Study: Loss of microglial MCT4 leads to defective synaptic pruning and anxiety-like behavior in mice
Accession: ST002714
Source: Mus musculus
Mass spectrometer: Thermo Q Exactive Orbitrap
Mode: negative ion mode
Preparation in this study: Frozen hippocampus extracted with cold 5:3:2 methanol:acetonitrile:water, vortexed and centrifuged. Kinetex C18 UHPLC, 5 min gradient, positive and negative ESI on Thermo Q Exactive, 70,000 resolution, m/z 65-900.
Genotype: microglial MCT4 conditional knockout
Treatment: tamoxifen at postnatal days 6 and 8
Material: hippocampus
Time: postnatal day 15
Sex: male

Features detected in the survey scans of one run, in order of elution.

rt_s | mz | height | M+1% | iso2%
174 | 528.272 | 1.3e4 | - | -
174 | 751.547 | 8.0e3 | - | -
174 | 389.357 | 4.3e3 | - | -
174 | 141.019 | 9.4e4 | - | -
174 | 128.011 | 2.1e4 | - | -
174 | 119.035 | 2.0e4 | - | -
174 | 166.015 | 1.4e4 | - | -
174 | 174.030 | 6.5e3 | - | -
174 | 221.057 | 6.5e3 | - | -
174 | 197.046 | 6.2e3 | - | -
174 | 223.037 | 4.7e3 | - | -
174 | 160.038 | 3.8e3 | - | -
175 | 158.035 | 2.2e4 | - | -
175 | 239.059 | 8.6e3 | - | -
175 | 389.350 | 8.0e3 | - | -
175 | 208.062 | 6.0e3 | - | -
175 | 362.284 | 4.8e3 | - | -
175 | 389.253 | 4.2e3 | - | -
175 | 171.138 | 3.9e3 | - | -
176 | 134.864 | 4.9e3 | - | -
176 | 105.032 | 4.9e3 | - | -
176 | 121.028 | 3.6e4 | - | -
176 | 116.933 | 9.9e3 | - | -
176 | 116.923 | 7.9e3 | - | -
176 | 161.912 | 7.0e3 | - | -
176 | 736.491 | 4.7e3 | - | -
176 | 116.931 | 4.7e3 | - | -
176 | 172.070 | 4.1e3 | - | -
177 | 301.238 | 5.9e4 | - | -
177 | 357.280 | 3.5e4 | - | -
177 | 729.624 | 2.9e4 | - | -
177 | 485.271 | 6.1e3 | - | -
177 | 613.558 | 6.1e3 | - | -
177 | 157.086 | 5.7e3 | - | -
177 | 115.075 | 5.3e3 | - | -
179 | 154.027 | 8.4e3 | - | -
179 | 65.013 | 1.0e5 | - | -
179 | 118.003 | 9.7e4 | - | -
179 | 377.236 | 8.8e4 | 23 | -
179 | 141.019 | 8.7e4 | - | -
179 | 107.024 | 8.2e4 | - | -
179 | 132.019 | 7.7e4 | - | -
179 | 66.008 | 7.0e4 | - | -
179 | 94.003 | 6.9e4 | - | -
179 | 80.000 | 6.9e4 | - | -
179 | 102.008 | 6.7e4 | - | -
179 | 159.030 | 6.4e4 | - | -
179 | 100.998 | 6.1e4 | - | -
179 | 103.016 | 5.8e4 | - | -
179 | 170.046 | 5.5e4 | - | -
179 | 95.023 | 5.5e4 | - | -
179 | 133.014 | 5.4e4 | - | -
179 | 89.013 | 5.4e4 | - | -
179 | 155.035 | 5.3e4 | - | -
179 | 97.003 | 5.3e4 | - | -
179 | 145.014 | 5.2e4 | - | -
179 | 65.997 | 5.1e4 | - | -
179 | 143.035 | 5.0e4 | - | -
179 | 161.046 | 4.9e4 | - | -
179 | 68.013 | 4.8e4 | - | -
179 | 107.011 | 4.7e4 | - | -
179 | 105.044 | 4.6e4 | - | -
179 | 144.019 | 4.5e4 | - | -
179 | 146.035 | 3.9e4 | - | -
179 | 98.023 | 3.8e4 | - | -
179 | 119.024 | 3.8e4 | - | -
179 | 123.030 | 3.7e4 | - | -
179 | 109.003 | 3.7e4 | - | -
179 | 97.039 | 3.6e4 | - | -
179 | 174.041 | 3.5e4 | - | -
179 | 107.036 | 3.5e4 | - | -
179 | 317.225 | 3.5e4 | - | -
179 | 156.030 | 3.5e4 | - | -
179 | 182.046 | 3.4e4 | - | -
179 | 186.041 | 3.2e4 | - | -
179 | 163.025 | 3.2e4 | - | -
179 | 327.254 | 3.1e4 | - | -
179 | 96.055 | 3.0e4 | - | -
179 | 96.008 | 3.0e4 | - | -
179 | 146.046 | 3.0e4 | - | -
179 | 142.015 | 2.9e4 | - | -
179 | 138.030 | 2.8e4 | - | -
179 | 121.998 | 2.8e4 | - | -
179 | 150.030 | 2.8e4 | - | -
179 | 79.029 | 2.8e4 | - | -
179 | 133.998 | 2.7e4 | - | -
179 | 111.018 | 2.7e4 | - | -
179 | 188.057 | 2.7e4 | - | -
179 | 443.355 | 2.6e4 | - | -
179 | 123.019 | 2.5e4 | - | -
179 | 136.014 | 2.5e4 | - | -
179 | 121.014 | 2.4e4 | - | -
179 | 168.030 | 2.4e4 | - | -
179 | 130.027 | 2.4e4 | - | -
179 | 171.030 | 2.3e4 | - | -
179 | 128.011 | 2.3e4 | - | -
179 | 148.014 | 2.2e4 | - | -
179 | 84.007 | 2.2e4 | - | -
179 | 172.025 | 2.2e4 | - | -
179 | 200.057 | 2.0e4 | - | -
179 | 79.016 | 2.0e4 | - | -
179 | 144.043 | 1.9e4 | - | -
179 | 198.041 | 1.9e4 | - | -
179 | 157.014 | 1.8e4 | - | -
179 | 132.030 | 1.8e4 | - | -
179 | 135.019 | 1.7e4 | - | -
179 | 114.008 | 1.7e4 | - | -
179 | 131.011 | 1.7e4 | - | -
179 | 223.073 | 1.7e4 | - | -
179 | 128.024 | 1.6e4 | - | -
179 | 175.025 | 1.6e4 | - | -
179 | 209.057 | 1.6e4 | - | -
179 | 183.030 | 1.6e4 | - | -
179 | 197.057 | 1.5e4 | - | -
179 | 82.016 | 1.5e4 | - | -
179 | 146.022 | 1.4e4 | - | -
179 | 81.044 | 1.4e4 | - | -
179 | 85.003 | 1.4e4 | - | -
179 | 125.034 | 1.3e4 | - | -
179 | 164.045 | 1.3e4 | - | -
179 | 132.006 | 1.3e4 | - | -
179 | 152.045 | 1.2e4 | - | -
179 | 70.312 | 1.2e4 | - | -
179 | 177.041 | 1.1e4 | - | -
179 | 319.222 | 1.1e4 | - | -
179 | 77.013 | 1.1e4 | - | -
179 | 225.052 | 1.1e4 | - | -
179 | 227.068 | 9.9e3 | - | -
179 | 105.032 | 9.7e3 | - | -
179 | 169.038 | 9.7e3 | - | -
179 | 202.036 | 9.0e3 | - | -
179 | 199.036 | 8.8e3 | - | -
179 | 174.030 | 8.6e3 | - | -
179 | 194.046 | 8.0e3 | - | -
179 | 149.082 | 7.8e3 | - | -
179 | 171.041 | 7.7e3 | - | -
179 | 201.052 | 7.5e3 | - | -
179 | 149.993 | 7.5e3 | - | -
179 | 156.019 | 7.2e3 | - | -
179 | 229.084 | 7.1e3 | - | -
179 | 363.251 | 7.1e3 | - | -
179 | 191.093 | 6.6e3 | - | -
179 | 154.040 | 5.7e3 | - | -
179 | 264.100 | 5.7e3 | - | -
179 | 174.066 | 5.3e3 | - | -
179 | 134.071 | 2.4e4 | - | -
179 | 213.052 | 1.6e4 | - | -
179 | 755.641 | 1.4e4 | - | -
179 | 776.556 | 9.0e3 | - | -
179 | 145.027 | 7.8e3 | - | -
179 | 240.100 | 7.6e3 | - | -
179 | 224.093 | 6.8e3 | - | -
179 | 228.088 | 5.1e3 | - | -
179 | 148.070 | 5.0e3 | - | -
181 | 125.899 | 1.1e4 | - | -
181 | 742.539 | 8.7e3 | - | -
181 | 775.547 | 6.6e3 | - | -
181 | 794.571 | 6.5e3 | - | -
181 | 207.011 | 5.3e3 | - | -
181 | 97.578 | 4.2e3 | - | -
181 | 121.028 | 3.7e4 | - | -
181 | 536.380 | 2.1e4 | 37 | -
181 | 116.932 | 1.1e4 | - | -
181 | 768.546 | 9.3e3 | - | -
181 | 390.291 | 8.7e3 | - | -
181 | 156.000 | 6.8e3 | - | -
181 | 701.537 | 6.8e3 | - | -
181 | 112.014 | 6.1e3 | - | -
181 | 579.357 | 5.6e3 | - | -
181 | 303.233 | 5.4e3 | - | -
181 | 614.357 | 5.3e3 | - | -
181 | 739.511 | 5.0e3 | - | -
181 | 704.597 | 4.3e3 | - | -
182 | 103.016 | 2.4e4 | - | -
182 | 844.607 | 7.7e3 | - | -
182 | 736.492 | 6.5e3 | - | -
182 | 580.360 | 5.8e3 | - | -
182 | 276.029 | 5.5e3 | - | -
182 | 445.239 | 5.4e3 | - | -
182 | 819.594 | 4.5e3 | - | -
182 | 157.086 | 4.4e3 | - | -
182 | 404.327 | 3.9e3 | - | -
182 | 162.030 | 1.3e4 | - | -
182 | 390.285 | 1.1e4 | - | -
182 | 637.560 | 1.1e4 | - | -
182 | 704.567 | 9.1e3 | - | -
182 | 306.200 | 8.1e3 | - | -
182 | 240.076 | 7.3e3 | - | -
182 | 539.325 | 6.8e3 | - | -
182 | 827.563 | 6.4e3 | - | -
182 | 393.312 | 6.4e3 | - | -
182 | 129.044 | 5.6e3 | - | -
182 | 99.044 | 5.5e3 | - | -
183 | 132.953 | 6.3e3 | - | -
183 | 403.288 | 5.5e3 | - | -
183 | 160.070 | 4.7e3 | - | -
184 | 417.322 | 1.5e4 | - | -
184 | 389.335 | 4.4e4 | - | -
184 | 389.330 | 2.9e4 | - | -
184 | 389.343 | 1.5e4 | - | -
184 | 367.214 | 8.5e3 | - | -
184 | 375.318 | 5.7e3 | - | -
185 | 392.308 | 4.4e4 | - | -
185 | 389.268 | 7.7e3 | - | -
185 | 642.573 | 6.1e3 | - | -
185 | 199.097 | 5.9e3 | - | -
185 | 312.172 | 1.9e4 | - | -
185 | 441.262 | 1.3e4 | - | -
185 | 125.899 | 1.1e4 | - | -
185 | 590.338 | 7.1e3 | - | -
185 | 172.070 | 6.8e3 | - | -
185 | 485.271 | 6.8e3 | - | -
185 | 108.032 | 6.6e3 | - | -
185 | 134.864 | 5.8e3 | - | -
185 | 219.175 | 5.7e3 | - | -
185 | 122.054 | 5.7e3 | - | -
185 | 239.092 | 5.5e3 | - | -
185 | 313.164 | 5.2e3 | - | -
185 | 161.913 | 5.1e3 | - | -
185 | 203.056 | 5.0e3 | - | -
186 | 269.248 | 8.5e4 | - | -
186 | 158.022 | 5.9e3 | - | -
186 | 228.088 | 5.6e3 | - | -
187 | 116.933 | 1.2e4 | - | -
188 | 121.028 | 5.4e4 | - | -
188 | 78.917 | 6.6e3 | - | -
188 | 99.044 | 5.1e3 | - | -
189 | 236.096 | 1.0e4 | - | -
189 | 237.098 | 7.4e3 | - | -
189 | 276.029 | 6.3e3 | - | -
189 | 612.385 | 6.0e3 | - | -
189 | 536.407 | 8.6e3 | - | -
190 | 172.957 | 7.7e3 | - | -
190 | 755.526 | 7.3e3 | - | -
190 | 315.145 | 6.4e3 | - | -
190 | 298.156 | 6.4e3 | - | -
190 | 579.357 | 5.9e3 | - | -
190 | 271.118 | 5.9e3 | - | -
190 | 139.050 | 5.3e3 | - | -
190 | 221.066 | 4.6e3 | - | -
190 | 417.322 | 8.4e4 | 23 | -
190 | 393.277 | 3.6e4 | - | -
191 | 333.280 | 1.9e4 | - | -
191 | 173.057 | 6.2e3 | - | -
192 | 174.077 | 2.4e4 | - | -
192 | 148.061 | 1.9e4 | - | -
192 | 178.061 | 1.3e4 | - | -
192 | 229.084 | 8.5e3 | - | -
192 | 149.082 | 6.0e3 | - | -
192 | 219.175 | 5.6e3 | - | -
192 | 169.086 | 5.0e3 | - | -
192 | 124.050 | 8.9e4 | - | -
192 | 107.024 | 7.3e4 | - | -
192 | 186.077 | 6.7e4 | - | -
192 | 89.013 | 6.2e4 | - | -
192 | 82.028 | 4.9e4 | - | -
192 | 119.035 | 4.9e4 | - | -
192 | 110.034 | 4.8e4 | - | -
192 | 148.050 | 4.6e4 | - | -
192 | 149.046 | 4.4e4 | - | -
192 | 82.039 | 4.3e4 | - | -
192 | 150.066 | 2.8e4 | - | -
192 | 135.066 | 2.5e4 | - | -
192 | 80.024 | 2.3e4 | - | -
192 | 108.055 | 2.1e4 | - | -
192 | 94.040 | 1.9e4 | - | -
192 | 67.029 | 1.7e4 | - | -
192 | 151.025 | 1.7e4 | - | -
192 | 98.011 | 1.6e4 | - | -
192 | 104.011 | 1.5e4 | - | -
192 | 214.073 | 1.4e4 | - | -
192 | 212.057 | 1.3e4 | - | -
192 | 154.027 | 1.2e4 | - | -
192 | 119.047 | 1.2e4 | - | -
192 | 216.088 | 1.1e4 | - | -
192 | 109.998 | 1.0e4 | - | -
192 | 140.045 | 9.6e3 | - | -
192 | 77.013 | 8.6e3 | - | -
192 | 191.056 | 8.3e3 | - | -
192 | 174.030 | 7.6e3 | - | -
192 | 187.025 | 7.5e3 | - | -
192 | 193.072 | 7.2e3 | - | -
192 | 148.070 | 6.9e3 | - | -
192 | 122.071 | 6.7e3 | - | -
192 | 174.066 | 6.2e3 | - | -
192 | 239.068 | 6.1e3 | - | -
192 | 226.073 | 5.5e3 | - | -
193 | 199.036 | 1.2e4 | - | -
193 | 155.022 | 1.2e4 | - | -
193 | 169.038 | 1.2e4 | - | -
193 | 221.057 | 1.1e4 | - | -
193 | 171.041 | 1.0e4 | - | -
193 | 211.037 | 9.3e3 | - | -
193 | 222.053 | 7.9e3 | - | -
193 | 176.045 | 6.9e3 | - | -
193 | 224.068 | 6.3e3 | - | -
193 | 214.036 | 6.2e3 | - | -
193 | 195.066 | 5.7e3 | - | -
194 | 121.028 | 5.7e4 | - | -
194 | 116.971 | 1.0e4 | - | -
194 | 295.264 | 9.7e3 | - | -
194 | 176.093 | 6.7e3 | - | -
194 | 128.011 | 2.7e4 | - | -
194 | 200.057 | 2.2e4 | - | -
194 | 359.295 | 2.1e4 | - | -
194 | 183.041 | 1.8e4 | - | -
194 | 166.015 | 1.7e4 | - | -
194 | 148.025 | 1.4e4 | - | -
194 | 125.899 | 1.4e4 | - | -
194 | 207.042 | 1.2e4 | - | -
194 | 148.033 | 1.2e4 | - | -
194 | 362.286 | 1.1e4 | - | -
194 | 210.041 | 8.9e3 | - | -
194 | 160.038 | 8.1e3 | - | -
194 | 228.088 | 7.6e3 | - | -
194 | 172.038 | 7.4e3 | - | -
194 | 223.037 | 7.0e3 | - | -
194 | 201.052 | 6.5e3 | - | -
194 | 241.084 | 6.3e3 | - | -
195 | 135.055 | 9.0e3 | - | -
195 | 118.003 | 9.7e4 | - | -
195 | 65.997 | 5.0e4 | - | -
195 | 107.011 | 4.6e4 | - | -
195 | 103.016 | 4.3e4 | - | -
195 | 163.025 | 3.2e4 | - | -
195 | 106.003 | 3.2e4 | - | -
195 | 136.014 | 2.9e4 | - | -
195 | 121.014 | 2.6e4 | - | -
195 | 184.025 | 1.7e4 | - | -
195 | 161.009 | 1.6e4 | - | -
195 | 106.016 | 1.5e4 | - | -
195 | 114.008 | 1.4e4 | - | -
195 | 123.038 | 1.1e4 | - | -
195 | 369.258 | 8.2e3 | - | -
195 | 108.032 | 8.1e3 | - | -
195 | 204.052 | 7.3e3 | - | -
195 | 115.002 | 6.9e3 | - | -
195 | 307.194 | 6.3e3 | - | -
195 | 844.546 | 5.8e3 | - | -
195 | 834.527 | 5.6e3 | - | -
195 | 393.312 | 5.6e3 | - | -
195 | 794.570 | 5.4e3 | - | -
196 | 163.061 | 5.5e4 | - | -
196 | 146.071 | 3.1e4 | - | -
196 | 161.082 | 2.7e4 | - | -
196 | 227.104 | 1.5e4 | - | -
196 | 134.058 | 1.4e4 | - | -
196 | 158.071 | 1.4e4 | - | -
196 | 190.072 | 1.3e4 | - | -
196 | 121.059 | 1.2e4 | - | -
196 | 264.100 | 1.1e4 | - | -
196 | 208.062 | 1.1e4 | - | -
196 | 701.537 | 9.0e3 | - | -
196 | 135.038 | 8.1e3 | - | -
196 | 172.070 | 8.0e3 | - | -
196 | 149.034 | 7.4e3 | - | -
196 | 215.104 | 7.3e3 | - | -
196 | 763.511 | 7.1e3 | - | -
196 | 704.567 | 7.0e3 | - | -
196 | 123.006 | 6.3e3 | - | -
196 | 224.057 | 6.3e3 | - | -
196 | 221.103 | 4.7e3 | - | -
196 | 122.054 | 7.9e3 | - | -
196 | 110.974 | 7.6e3 | - | -
196 | 191.093 | 6.5e3 | - | -
196 | 164.082 | 5.7e3 | - | -
197 | 129.032 | 1.7e4 | - | -
197 | 125.899 | 1.4e4 | - | -
197 | 121.022 | 9.5e3 | - | -
197 | 145.027 | 9.2e3 | - | -
197 | 235.073 | 8.0e3 | - | -
197 | 133.027 | 7.6e3 | - | -
197 | 156.019 | 7.0e3 | - | -
199 | 174.041 | 3.8e4 | - | -
199 | 202.036 | 1.0e4 | - | -
199 | 187.025 | 6.9e3 | - | -
199 | 236.069 | 6.9e3 | - | -
199 | 121.028 | 5.8e4 | - | -
199 | 168.988 | 2.8e4 | - | -
199 | 183.067 | 2.1e4 | - | -
199 | 814.539 | 1.8e4 | 65 | -
199 | 116.923 | 1.4e4 | - | -
199 | 427.321 | 9.5e3 | - | -
199 | 132.899 | 9.3e3 | - | -
199 | 241.084 | 8.8e3 | - | -
199 | 199.097 | 8.3e3 | - | -
199 | 149.993 | 7.7e3 | - | -
199 | 241.108 | 6.7e3 | - | -
199 | 239.092 | 5.9e3 | - | -
200 | 198.078 | 3.9e4 | - | -
200 | 225.089 | 3.4e4 | - | -
200 | 224.093 | 9.1e3 | - | -
200 | 213.076 | 6.4e3 | - | -
200 | 138.066 | 3.5e4 | - | -
200 | 188.093 | 1.9e4 | - | -
200 | 223.073 | 1.6e4 | - | -
200 | 202.073 | 1.6e4 | - | -
200 | 212.978 | 1.4e4 | - | -
200 | 116.924 | 1.2e4 | - | -
200 | 80.915 | 7.8e3 | - | -
